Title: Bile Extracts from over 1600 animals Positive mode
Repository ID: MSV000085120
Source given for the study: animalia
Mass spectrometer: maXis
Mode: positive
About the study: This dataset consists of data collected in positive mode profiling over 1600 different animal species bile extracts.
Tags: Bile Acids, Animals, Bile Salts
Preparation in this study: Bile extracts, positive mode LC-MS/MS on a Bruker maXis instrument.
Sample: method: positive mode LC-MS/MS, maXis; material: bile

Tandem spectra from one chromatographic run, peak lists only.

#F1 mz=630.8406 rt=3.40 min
611.318 7; 594.313 4; 593.306 13; 565.316 12; 555.315 5
554.309 33; 553.305 100; 536.293 4; 526.314 5; 525.308 19
500.265 5; 496.256 6; 482.270 16; 458.248 14; 457.244 49
454.276 10; 402.721 7; 399.204 5; 361.186 4; 360.193 10
359.152 5; 356.154 4; 349.186 4; 342.177 13; 325.680 6
314.187 11; 272.133 17; 263.138 6; 255.110 5; 253.137 6
252.130 31; 245.130 15; 217.132 12; 195.111 7; 155.080 4
116.069 24

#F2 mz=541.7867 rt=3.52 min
539.350 3; 539.275 4; 384.206 4; 366.208 5; 361.171 6
358.118 4; 348.200 5; 343.128 6; 340.194 4; 339.192 9
337.175 3; 297.153 4; 282.182 3; 237.130 4; 230.162 4
229.155 37; 215.136 8; 213.163 7; 209.138 4; 201.114 4
200.127 3; 186.091 4; 185.164 3; 184.090 4; 184.070 3
183.081 14; 182.081 100; 165.073 8; 164.072 44; 158.095 16
158.074 4; 141.063 4; 136.074 5; 120.081 4; 110.072 8
110.056 4

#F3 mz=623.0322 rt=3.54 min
623.034 96; 559.015 4; 558.015 34; 541.005 13; 540.007 100
477.987 49; 475.995 28; 457.991 7; 455.983 20; 416.952 4
415.972 14; 413.978 14; 413.934 4; 395.972 5; 393.970 30
391.971 5; 373.969 4; 353.956 6; 352.946 4; 351.957 11
333.942 4; 331.951 12; 329.959 4; 291.933 6; 290.925 5
289.940 7; 287.938 4; 269.939 4; 204.975 4; 125.989 5

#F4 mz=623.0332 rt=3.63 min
623.033 100; 602.022 3; 559.035 4; 558.014 32; 541.015 12
540.007 95; 478.975 5; 477.993 41; 475.994 26; 457.983 7
455.991 24; 415.971 16; 413.978 16; 395.967 6; 393.971 22
391.972 3; 373.968 4; 371.960 4; 353.965 5; 352.945 3
351.959 9; 349.964 4; 333.949 4; 331.953 9; 329.955 4
291.932 3; 289.944 9; 288.929 4; 287.944 4; 269.934 6
245.936 3; 204.975 4; 125.992 5

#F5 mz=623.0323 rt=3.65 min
623.034 100; 559.013 5; 558.016 33; 541.007 14; 540.007 95
478.982 5; 477.989 39; 475.994 20; 457.987 5; 455.984 19
416.955 3; 415.972 12; 413.976 12; 411.981 4; 395.967 4
393.968 20; 373.965 3; 353.953 4; 351.959 10; 333.954 5
331.952 13; 329.957 4; 311.947 4; 291.938 5; 290.929 4
289.942 9; 287.945 5; 269.939 4; 245.935 3; 224.090 10

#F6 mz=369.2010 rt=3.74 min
367.272 3; 367.246 4; 367.207 4; 303.130 3; 299.190 3
289.163 3; 286.121 4; 285.119 5; 264.123 3; 258.131 3
257.126 4; 253.193 3; 251.143 4; 229.145 3; 225.043 3
223.133 3; 220.130 2; 215.117 3; 213.166 3; 213.094 2
212.092 11; 202.136 3; 199.148 3; 196.137 3; 195.091 8
194.081 100; 190.035 2; 184.097 4; 181.106 3; 166.088 8
164.071 3; 154.079 5; 153.074 5; 152.069 45; 126.093 4
105.069 4

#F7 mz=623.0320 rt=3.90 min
623.032 100; 559.020 4; 558.014 30; 542.006 3; 541.013 13
540.007 97; 494.003 3; 478.981 3; 477.990 44; 475.991 23
457.978 5; 455.983 18; 416.949 3; 415.968 16; 413.975 13
395.966 4; 393.971 23; 391.974 3; 373.967 5; 371.971 4
353.951 6; 352.938 5; 351.956 10; 331.949 12; 329.952 6
311.946 4; 309.957 3; 291.937 4; 290.934 3; 289.943 7
287.944 5; 269.936 4; 252.131 4; 248.978 3; 183.145 5
125.991 7

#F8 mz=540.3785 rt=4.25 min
540.378 100; 538.360 2; 537.343 1; 525.355 1; 525.321 1
525.278 1; 524.312 1; 523.303 1; 523.281 1; 522.338 1
482.356 1; 480.312 1; 479.264 1; 469.305 1; 443.320 1
442.289 1; 428.300 1; 427.362 1; 427.293 2; 427.234 1
386.207 1; 355.252 1; 353.249 1; 330.158 1; 301.156 1
279.135 1; 251.156 1; 237.126 1; 225.159 1; 211.147 1
197.119 1; 159.091 1; 145.094 1; 137.075 1; 130.068 1
114.093 1

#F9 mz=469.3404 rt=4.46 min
469.339 100; 467.325 11; 466.325 1; 452.292 1; 451.296 4
433.287 1; 427.249 1; 415.268 1; 353.248 1; 199.144 1
145.097 1; 121.101 1

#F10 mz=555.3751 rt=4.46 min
555.376 100; 553.359 13; 553.267 1; 553.214 1; 552.384 2
552.345 1; 539.364 1; 539.315 1; 537.346 1; 536.343 2
521.331 1; 498.274 1; 476.352 1; 472.336 1; 456.313 1
416.149 1; 401.202 1; 396.187 1; 370.197 1; 311.194 1
299.050 1; 296.145 1; 287.130 1; 259.165 1; 253.132 1
222.985 1; 193.140 1; 173.117 1; 167.080 1; 166.092 1
165.102 1; 164.081 1; 162.074 1; 156.081 1; 137.061 1
120.077 1

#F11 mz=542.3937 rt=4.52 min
542.395 100; 540.367 7; 540.240 1; 539.362 3; 539.273 1
527.324 1; 526.381 1; 525.350 1; 524.366 3; 524.266 1
523.353 2; 523.314 1; 522.368 1; 522.339 1; 521.341 1
511.330 1; 506.262 1; 505.295 1; 484.295 1; 467.340 1
465.314 1; 444.328 1; 443.315 3; 429.317 1; 353.236 1
293.184 1; 237.158 1; 227.153 1; 187.098 1; 177.091 1
176.103 1; 168.080 1; 159.122 1; 157.102 1; 151.079 1
137.062 2

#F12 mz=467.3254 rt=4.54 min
467.326 100; 465.304 3; 452.318 8; 413.284 4; 412.284 12
371.263 2; 355.263 3; 338.252 3; 337.250 8; 320.234 2
319.237 7; 277.181 2; 241.200 3; 241.161 5; 237.170 2
229.160 3; 228.142 3; 227.176 3; 227.146 5; 225.165 3
213.162 6; 211.146 3; 209.128 3; 199.149 3; 197.133 2
187.145 2; 187.109 2; 185.131 3; 185.102 2; 183.119 3
159.114 3; 158.083 3; 147.119 3; 135.115 2; 119.083 2
105.069 2
